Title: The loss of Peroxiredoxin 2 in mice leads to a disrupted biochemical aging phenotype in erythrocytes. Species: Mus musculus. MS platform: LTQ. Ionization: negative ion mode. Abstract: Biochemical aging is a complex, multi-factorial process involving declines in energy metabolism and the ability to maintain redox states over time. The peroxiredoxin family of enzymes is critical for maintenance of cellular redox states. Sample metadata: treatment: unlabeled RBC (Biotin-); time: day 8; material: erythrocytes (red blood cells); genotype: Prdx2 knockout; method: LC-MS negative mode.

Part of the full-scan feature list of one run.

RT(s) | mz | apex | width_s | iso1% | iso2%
34 | 376.9 | 4.1e3 | 2 | - | -
34 | 483.0 | 3.1e3 | 2 | - | -
34 | 432.9 | 2.7e3 | 6 | - | -
34 | 574.9 | 1.7e3 | 3 | - | -
34 | 285.2 | 1.5e3 | 3 | - | -
34 | 594.1 | 1.4e3 | 2 | - | -
35 | 261.2 | 3.3e3 | 3 | - | -
35 | 384.1 | 1.5e3 | 4 | 39 | -
35 | 579.1 | 3.6e3 | 3 | - | -
36 | 354.1 | 1.6e4 | 3 | - | -
36 | 338.2 | 7.0e3 | 2 | - | -
36 | 656.2 | 5.4e3 | 2 | - | -
36 | 436.8 | 3.8e3 | 2 | - | -
36 | 372.8 | 3.2e3 | 4 | - | -
36 | 534.6 | 2.0e3 | 3 | - | -
36 | 299.3 | 1.5e3 | 6 | - | -
36 | 630.8 | 1.4e3 | 2 | - | -
36 | 259.1 | 1.6e4 | 3 | 22 | -
36 | 289.0 | 1.5e4 | 4 | - | -
36 | 451.8 | 7.7e3 | 3 | - | -
36 | 364.2 | 6.0e3 | 3 | - | -
36 | 582.7 | 5.7e3 | 3 | - | -
36 | 500.7 | 5.5e3 | 2 | - | -
36 | 478.7 | 4.1e3 | 2 | - | -
36 | 534.1 | 3.0e3 | 2 | - | -
36 | 781.0 | 2.8e3 | 2 | - | -
36 | 533.4 | 2.7e3 | 2 | - | -
36 | 435.6 | 2.6e3 | 2 | - | -
36 | 535.4 | 2.2e3 | 3 | - | -
36 | 888.9 | 1.9e3 | 2 | 50 | -
36 | 777.9 | 1.7e3 | 3 | - | -
36 | 728.1 | 1.7e3 | 1 | - | -
36 | 303.2 | 1.4e3 | 3 | - | -
36 | 401.3 | 1.4e3 | 2 | - | -
36 | 416.2 | 1.3e3 | 2 | - | -
36 | 454.7 | 1.0e4 | 3 | 12 | -
36 | 484.7 | 9.6e3 | 3 | - | -
36 | 660.7 | 7.6e3 | 2 | - | -
36 | 424.7 | 6.4e3 | 3 | - | -
36 | 782.2 | 5.7e3 | 3 | - | -
36 | 588.6 | 5.7e3 | 2 | - | -
36 | 791.0 | 5.1e3 | 2 | - | -
36 | 938.1 | 3.9e3 | 2 | - | -
36 | 741.9 | 3.5e3 | 4 | 52 | -
36 | 680.4 | 3.5e3 | 3 | - | -
36 | 502.6 | 3.0e3 | 3 | 48 | -
36 | 879.9 | 2.8e3 | 3 | - | -
36 | 631.9 | 2.4e3 | 2 | - | -
36 | 747.7 | 2.3e3 | 2 | - | -
36 | 793.0 | 1.8e3 | 4 | - | -
36 | 778.9 | 1.8e3 | 2 | - | -
36 | 608.5 | 1.7e3 | 4 | - | -
36 | 372.3 | 1.4e3 | 3 | - | -
37 | 701.5 | 1.3e4 | 2 | 14 | -
37 | 660.2 | 1.3e4 | 2 | - | -
37 | 252.5 | 1.3e4 | 1 | 29 | -
37 | 103.2 | 9.8e3 | 4 | - | -
37 | 549.0 | 5.8e3 | 2 | - | -
37 | 839.9 | 5.1e3 | 2 | - | -
37 | 799.4 | 4.6e3 | 1 | - | -
37 | 426.2 | 4.3e3 | 5 | - | -
37 | 156.5 | 3.4e3 | 7 | - | -
37 | 404.1 | 3.3e3 | 4 | - | -
37 | 692.9 | 3.1e3 | 3 | - | -
37 | 877.1 | 2.8e3 | 2 | - | -
37 | 735.6 | 2.3e3 | 4 | - | -
37 | 681.0 | 2.2e3 | 2 | - | -
37 | 315.0 | 1.8e3 | 3 | - | -
37 | 682.7 | 1.5e3 | 3 | - | -
37 | 633.4 | 1.4e3 | 2 | - | -
37 | 490.6 | 1.0e4 | 2 | - | -
37 | 229.2 | 7.8e3 | 3 | - | -
37 | 552.7 | 7.1e3 | 3 | - | -
37 | 748.6 | 2.2e3 | 2 | - | -
37 | 681.9 | 1.8e3 | 2 | - | -
37 | 316.3 | 1.8e3 | 2 | - | -
37 | 651.7 | 1.7e3 | 4 | - | -
37 | 530.0 | 1.5e3 | 3 | - | -
38 | 353.1 | 5.1e3 | 2 | - | -
38 | 427.0 | 4.6e3 | 2 | - | -
38 | 661.8 | 3.9e3 | 2 | - | -
38 | 744.7 | 3.8e3 | 1 | 71 | -
38 | 446.9 | 3.0e3 | 4 | - | -
38 | 178.1 | 2.9e3 | 4 | - | -
38 | 727.0 | 2.2e3 | 4 | - | -
38 | 635.3 | 2.1e3 | 2 | - | -
38 | 452.8 | 1.9e3 | 3 | - | -
38 | 236.0 | 1.8e3 | 4 | - | -
38 | 300.3 | 1.8e3 | 12 | - | -
38 | 880.5 | 1.7e3 | 2 | - | -
38 | 431.1 | 1.4e3 | 3 | - | -
38 | 341.8 | 1.5e4 | 2 | - | -
38 | 160.1 | 9.8e3 | 2 | - | -
38 | 290.2 | 3.6e3 | 2 | - | -
38 | 240.6 | 3.2e3 | 2 | - | -
38 | 347.1 | 3.1e3 | 4 | - | -
38 | 573.5 | 2.9e3 | 2 | - | -
38 | 445.0 | 2.5e3 | 3 | - | -
38 | 322.2 | 2.4e3 | 2 | - | -
38 | 531.9 | 2.4e3 | 2 | - | -
38 | 907.4 | 2.1e3 | 2 | - | -
38 | 235.1 | 1.9e3 | 3 | - | -
38 | 856.1 | 1.9e3 | 3 | - | -
38 | 416.9 | 1.8e3 | 4 | - | -
38 | 374.9 | 1.7e3 | 5 | - | -
38 | 175.1 | 6.3e3 | 5 | - | -
38 | 258.1 | 5.3e3 | 2 | - | -
38 | 174.2 | 4.3e3 | 5 | - | -
38 | 295.7 | 2.8e3 | 2 | - | -
38 | 313.0 | 2.5e3 | 2 | - | -
38 | 335.4 | 2.3e3 | 2 | - | -
39 | 246.1 | 4.4e3 | 2 | - | -
39 | 237.1 | 1.3e3 | 4 | - | -
39 | 408.4 | 1.6e4 | 4 | - | -
39 | 165.1 | 1.4e4 | 4 | - | -
39 | 148.1 | 1.1e4 | 2 | - | -
39 | 291.2 | 1.1e4 | 2 | - | -
39 | 170.0 | 1.0e4 | 2 | - | -
39 | 438.9 | 7.8e3 | 1 | - | -
39 | 388.9 | 5.3e3 | 4 | - | -
39 | 307.9 | 4.1e3 | 1 | 27 | -
39 | 272.2 | 3.5e3 | 5 | - | -
39 | 128.1 | 3.0e3 | 3 | - | -
39 | 345.0 | 2.0e3 | 2 | - | -
40 | 409.3 | 1.7e4 | 1 | - | -
40 | 191.0 | 1.3e4 | 2 | - | -
40 | 357.8 | 1.0e4 | 3 | - | -
40 | 358.7 | 9.5e3 | 2 | - | -
40 | 299.9 | 7.6e3 | 3 | - | -
40 | 523.6 | 1.4e4 | 5 | - | -
40 | 220.0 | 1.3e4 | 1 | - | -
41 | 199.1 | 1.7e4 | 3 | - | -
41 | 442.1 | 1.6e4 | 5 | - | -
41 | 425.5 | 1.5e4 | 2 | - | -
41 | 310.7 | 1.5e4 | 2 | - | -
41 | 330.8 | 1.3e4 | 4 | - | -
41 | 103.2 | 1.3e4 | 6 | - | -
41 | 262.8 | 1.3e4 | 2 | - | -
41 | 336.6 | 1.3e4 | 5 | - | -
41 | 159.1 | 9.6e3 | 8 | - | -
41 | 342.9 | 8.7e3 | 6 | - | -
41 | 579.5 | 1.7e4 | 2 | - | -
41 | 531.4 | 1.7e4 | 4 | - | -
41 | 581.8 | 1.6e4 | 5 | - | -
41 | 582.9 | 1.6e4 | 3 | - | -
41 | 521.5 | 1.6e4 | 3 | - | -
41 | 544.6 | 1.6e4 | 2 | - | -
41 | 489.8 | 1.6e4 | 3 | - | -
41 | 529.6 | 1.5e4 | 5 | - | -
41 | 666.2 | 1.5e4 | 6 | - | -
41 | 420.7 | 1.5e4 | 4 | - | -
41 | 585.4 | 1.5e4 | 2 | - | -
41 | 431.8 | 1.5e4 | 5 | - | -
41 | 771.8 | 1.5e4 | 5 | - | -
41 | 104.2 | 1.4e4 | 2 | - | -
41 | 441.6 | 1.4e4 | 2 | - | -
41 | 764.2 | 1.4e4 | 2 | - | -
41 | 786.8 | 1.3e4 | 4 | - | -
41 | 316.0 | 1.2e4 | 5 | - | -
41 | 812.8 | 1.2e4 | 2 | - | -
41 | 831.6 | 1.2e4 | 4 | - | -
41 | 873.5 | 1.2e4 | 5 | - | -
41 | 388.0 | 1.1e4 | 3 | - | -
41 | 381.9 | 9.9e3 | 4 | - | -
41 | 776.5 | 1.7e4 | 3 | - | -
41 | 599.7 | 1.7e4 | 6 | - | -
41 | 705.0 | 1.6e4 | 3 | - | -
41 | 801.2 | 1.6e4 | 2 | - | -
41 | 563.3 | 1.6e4 | 4 | - | -
41 | 545.5 | 1.6e4 | 3 | - | -
41 | 713.6 | 1.6e4 | 5 | - | -
41 | 419.8 | 1.5e4 | 5 | - | -
41 | 683.4 | 1.5e4 | 2 | - | -
41 | 798.9 | 1.5e4 | 4 | - | -
41 | 835.3 | 1.5e4 | 4 | - | -
41 | 603.9 | 1.4e4 | 2 | - | -
41 | 482.2 | 1.4e4 | 5 | - | -
41 | 380.9 | 1.3e4 | 3 | - | -
41 | 844.2 | 1.2e4 | 4 | - | -
42 | 906.2 | 1.7e4 | 2 | 87 | -
42 | 600.3 | 1.7e4 | 2 | - | -
42 | 893.5 | 1.6e4 | 3 | - | -
42 | 736.3 | 1.6e4 | 5 | - | -
42 | 498.7 | 1.6e4 | 5 | - | -
42 | 723.8 | 1.6e4 | 4 | - | -
42 | 766.9 | 1.5e4 | 4 | - | -
42 | 688.5 | 1.5e4 | 4 | - | -
42 | 839.4 | 1.4e4 | 5 | - | -
42 | 787.3 | 1.4e4 | 3 | - | -
42 | 742.6 | 1.3e4 | 5 | - | -
42 | 860.1 | 1.2e4 | 3 | - | -
42 | 378.9 | 8.2e3 | 4 | - | -
42 | 788.9 | 1.7e4 | 3 | - | -
42 | 454.8 | 1.6e4 | 5 | - | -
42 | 759.7 | 1.5e4 | 4 | - | -
42 | 221.0 | 1.5e4 | 4 | - | -
42 | 497.9 | 1.4e4 | 5 | - | -
42 | 797.9 | 1.4e4 | 5 | - | -
42 | 731.7 | 1.4e4 | 3 | - | -
42 | 226.0 | 1.3e4 | 3 | - | -
42 | 727.0 | 1.3e4 | 3 | - | -
42 | 621.5 | 1.2e4 | 4 | - | -
42 | 890.4 | 1.2e4 | 4 | - | -
42 | 884.9 | 1.1e4 | 6 | - | -
42 | 886.5 | 9.4e3 | 4 | - | -
43 | 707.2 | 1.6e4 | 3 | - | -
43 | 644.9 | 1.6e4 | 5 | - | -
43 | 846.6 | 1.5e4 | 3 | - | -
43 | 367.8 | 1.5e4 | 5 | - | -
43 | 729.0 | 1.4e4 | 3 | - | -
43 | 587.6 | 1.4e4 | 3 | - | -
43 | 957.5 | 1.4e4 | 2 | - | -
43 | 485.5 | 1.4e4 | 5 | - | -
43 | 815.2 | 1.4e4 | 3 | - | -
43 | 309.9 | 1.3e4 | 6 | - | -
43 | 837.2 | 1.3e4 | 3 | - | -
43 | 168.2 | 1.2e4 | 2 | - | -
43 | 841.5 | 1.1e4 | 5 | - | -
43 | 879.5 | 1.0e4 | 4 | - | -
43 | 774.4 | 1.7e4 | 3 | - | -
43 | 478.8 | 1.6e4 | 5 | - | -
43 | 496.9 | 1.5e4 | 4 | - | -
43 | 686.2 | 1.3e4 | 3 | - | -
43 | 409.0 | 1.3e4 | 2 | - | -
43 | 490.4 | 1.0e4 | 3 | - | -
43 | 910.0 | 7.6e3 | 3 | - | -
43 | 429.8 | 1.7e4 | 5 | - | -
43 | 588.6 | 1.6e4 | 3 | - | -
43 | 550.3 | 1.6e4 | 2 | - | -
43 | 721.6 | 1.5e4 | 3 | - | -
43 | 547.0 | 1.4e4 | 2 | - | -
43 | 724.7 | 1.3e4 | 2 | - | -
43 | 509.6 | 1.3e4 | 3 | - | -
43 | 654.8 | 1.2e4 | 2 | - | -
43 | 323.8 | 1.1e4 | 4 | - | -
43 | 900.4 | 1.0e4 | 5 | - | -
43 | 406.9 | 9.2e3 | 2 | - | -
43 | 320.9 | 9.0e3 | 4 | - | -
43 | 116.2 | 7.5e3 | 3 | - | -
44 | 615.1 | 1.7e4 | 2 | - | -
44 | 552.0 | 1.6e4 | 3 | - | -
44 | 538.3 | 1.5e4 | 3 | - | -
44 | 526.9 | 1.4e4 | 2 | - | -
44 | 738.6 | 1.2e4 | 4 | - | -
44 | 262.9 | 9.0e3 | 3 | - | -
44 | 800.7 | 7.1e3 | 1 | - | -
44 | 662.9 | 1.4e4 | 2 | - | -
44 | 250.2 | 8.7e3 | 1 | - | -
44 | 511.6 | 8.6e3 | 3 | - | -
44 | 178.1 | 7.8e3 | 2 | - | -
45 | 429.0 | 1.5e4 | 3 | - | -
45 | 514.6 | 1.4e4 | 3 | - | -
45 | 350.1 | 1.2e4 | 4 | - | -
45 | 449.6 | 9.2e3 | 3 | - | -
45 | 341.8 | 7.5e3 | 3 | - | -
45 | 340.9 | 7.2e3 | 3 | - | -
45 | 249.1 | 7.2e3 | 3 | - | -
45 | 635.0 | 6.5e3 | 2 | - | -
45 | 359.3 | 2.7e3 | 2 | - | -
46 | 377.1 | 8.4e3 | 3 | - | -
46 | 131.2 | 7.0e3 | 3 | - | -
46 | 214.2 | 6.3e3 | 5 | - | -
46 | 155.1 | 4.9e3 | 7 | - | -
46 | 284.4 | 4.7e3 | 2 | - | -
46 | 331.2 | 4.5e3 | 3 | - | -
46 | 388.2 | 4.1e3 | 1 | - | -
46 | 217.0 | 3.4e3 | 4 | - | -
46 | 479.8 | 1.4e4 | 2 | - | -
46 | 220.1 | 1.0e4 | 2 | - | -
46 | 304.0 | 4.7e3 | 2 | - | -
46 | 336.0 | 4.4e3 | 3 | - | -
46 | 402.0 | 4.3e3 | 2 | - | -
46 | 100.2 | 4.2e3 | 16 | - | -
46 | 409.2 | 9.9e3 | 2 | - | -
46 | 393.0 | 6.2e3 | 3 | - | -
46 | 401.1 | 5.9e3 | 3 | - | -
46 | 410.2 | 4.8e3 | 1 | - | -
46 | 353.4 | 4.7e3 | 3 | - | -
46 | 392.3 | 4.1e3 | 3 | - | -
46 | 176.0 | 4.0e3 | 3 | - | -
46 | 400.0 | 3.0e3 | 3 | - | -
46 | 337.3 | 2.7e3 | 3 | - | -
46 | 693.0 | 2.5e3 | 2 | - | -
47 | 114.2 | 9.2e3 | 3 | - | -
47 | 368.1 | 8.7e3 | 2 | - | -
47 | 384.0 | 6.8e3 | 4 | - | -
47 | 164.1 | 5.1e3 | 5 | - | -
47 | 202.5 | 4.1e3 | 3 | - | -
47 | 177.1 | 3.9e3 | 2 | - | -
47 | 435.1 | 3.3e3 | 2 | - | -
47 | 432.1 | 2.4e3 | 3 | - | -
47 | 447.7 | 2.3e3 | 3 | - | -
47 | 365.3 | 2.2e3 | 2 | - | -
47 | 191.2 | 2.2e3 | 6 | - | -
47 | 267.3 | 1.8e3 | 3 | - | -
47 | 191.9 | 7.1e3 | 3 | - | -
47 | 140.1 | 3.3e3 | 3 | - | -
47 | 236.1 | 2.7e3 | 3 | - | -
47 | 554.5 | 2.6e3 | 2 | - | -
47 | 198.1 | 1.7e3 | 3 | - | -
48 | 225.8 | 1.5e4 | 3 | - | -
48 | 207.1 | 1.0e4 | 3 | - | -
48 | 501.3 | 5.4e3 | 3 | 30 | -
48 | 120.3 | 3.7e3 | 12 | - | -
48 | 196.1 | 3.3e3 | 3 | - | -
48 | 326.8 | 1.7e3 | 3 | - | -
49 | 244.1 | 3.6e3 | 4 | - | -
49 | 194.2 | 1.8e3 | 16 | - | -
49 | 333.8 | 1.5e3 | 4 | - | -
49 | 540.7 | 1.4e3 | 2 | - | -
49 | 311.3 | 4.0e3 | 3 | - | -
49 | 327.4 | 2.9e3 | 4 | - | -
49 | 316.2 | 1.6e3 | 3 | - | -
49 | 227.3 | 1.3e4 | 4 | - | -
49 | 230.0 | 8.8e3 | 3 | - | -
49 | 108.1 | 7.8e3 | 110 | - | -
49 | 457.0 | 7.4e3 | 2 | - | -
49 | 264.1 | 3.3e3 | 4 | - | -
49 | 313.0 | 2.6e3 | 3 | - | -
49 | 118.2 | 2.4e3 | 5 | - | -
49 | 142.2 | 2.1e3 | 20 | - | -
49 | 334.2 | 1.9e3 | 4 | - | -
49 | 320.6 | 1.5e3 | 5 | - | -
49 | 495.0 | 1.5e3 | 3 | - | -
49 | 414.7 | 1.4e3 | 4 | - | -
50 | 264.0 | 3.4e3 | 4 | - | -
50 | 175.1 | 7.6e3 | 4 | - | -
50 | 351.0 | 2.1e3 | 2 | - | -
52 | 524.0 | 1.4e3 | 1 | - | -
53 | 202.3 | 1.9e3 | 2 | - | -
53 | 643.2 | 4.8e3 | 3 | 24 | -
53 | 558.2 | 1.8e3 | 3 | - | -
54 | 266.6 | 1.3e3 | 3 | - | -
54 | 665.0 | 2.0e3 | 3 | 26 | -
54 | 410.1 | 1.4e3 | 2 | - | -
54 | 150.4 | 1.5e4 | 4 | - | -
54 | 316.5 | 1.6e3 | 5 | - | -
55 | 543.8 | 3.5e3 | 7 | 24 | -
56 | 116.2 | 5.3e3 | 7 | - | -
56 | 536.2 | 4.5e3 | 3 | 20 | 17
56 | 357.9 | 1.7e3 | 4 | 24 | -
56 | 296.1 | 1.6e3 | 8 | - | -
56 | 267.3 | 2.2e3 | 2 | - | -
57 | 247.9 | 1.3e4 | 2 | 17 | -
57 | 347.8 | 2.6e3 | 3 | 19 | -
57 | 202.0 | 3.4e3 | 3 | - | -
57 | 224.1 | 3.1e3 | 2 | - | -
57 | 204.0 | 2.3e3 | 3 | - | -
57 | 466.4 | 2.0e3 | 3 | 11 | -
57 | 262.1 | 1.4e3 | 5 | - | -
58 | 247.2 | 3.2e3 | 4 | - | -
59 | 487.1 | 1.8e3 | 2 | - | -
59 | 328.6 | 1.8e3 | 5 | - | -
59 | 330.0 | 1.6e3 | 5 | - | -
60 | 127.2 | 1.1e4 | 4 | - | -
60 | 237.1 | 1.4e3 | 3 | - | -
61 | 160.2 | 2.1e3 | 3 | - | -
61 | 245.1 | 4.1e3 | 3 | - | -
61 | 260.9 | 1.9e3 | 5 | - | -
62 | 150.4 | 1.3e4 | 6 | - | -
62 | 320.2 | 5.2e3 | 3 | 23 | -
62 | 126.2 | 1.7e3 | 9 | - | -
63 | 200.2 | 2.9e3 | 3 | - | -
63 | 244.2 | 2.1e3 | 5 | - | -
63 | 156.3 | 2.7e3 | 6 | - | -
63 | 266.7 | 1.4e3 | 7 | - | -
64 | 224.1 | 3.7e3 | 2 | - | -
64 | 434.1 | 2.8e3 | 3 | 28 | -
65 | 178.0 | 1.5e3 | 3 | - | -
65 | 201.1 | 3.9e3 | 7 | - | -
65 | 363.4 | 1.8e3 | 6 | - | -
65 | 260.5 | 1.5e3 | 3 | - | -
66 | 196.2 | 6.5e3 | 4 | - | -
66 | 212.2 | 5.4e3 | 4 | - | -
66 | 239.1 | 2.2e3 | 2 | - | -
66 | 662.8 | 1.4e3 | 1 | - | -
66 | 226.2 | 1.4e3 | 6 | - | -
67 | 167.1 | 6.4e3 | 4 | - | -
67 | 302.3 | 3.9e3 | 3 | - | -
67 | 325.1 | 3.7e3 | 3 | 27 | -
67 | 235.0 | 3.2e3 | 4 | 24 | -
67 | 341.2 | 1.9e3 | 4 | - | -
67 | 631.0 | 1.7e3 | 2 | - | -
67 | 302.9 | 1.5e4 | 2 | 15 | 11
67 | 221.1 | 1.4e3 | 3 | - | -
68 | 422.9 | 1.9e3 | 3 | - | -
68 | 250.9 | 1.8e3 | 5 | - | -
68 | 266.2 | 1.5e3 | 3 | - | -
68 | 363.1 | 1.5e3 | 5 | - | -
68 | 295.2 | 1.4e3 | 7 | - | -
68 | 148.2 | 7.1e3 | 3 | - | -
68 | 338.1 | 3.8e3 | 4 | 24 | -
68 | 249.1 | 1.6e3 | 5 | - | -
68 | 300.4 | 1.3e3 | 3 | - | -
69 | 299.4 | 1.5e3 | 5 | - | -
70 | 258.9 | 2.3e3 | 14 | - | -
70 | 286.5 | 1.5e3 | 10 | - | -
70 | 160.2 | 2.1e3 | 5 | - | -
71 | 144.3 | 4.0e3 | 6 | - | -
71 | 538.7 | 1.3e3 | 2 | - | -
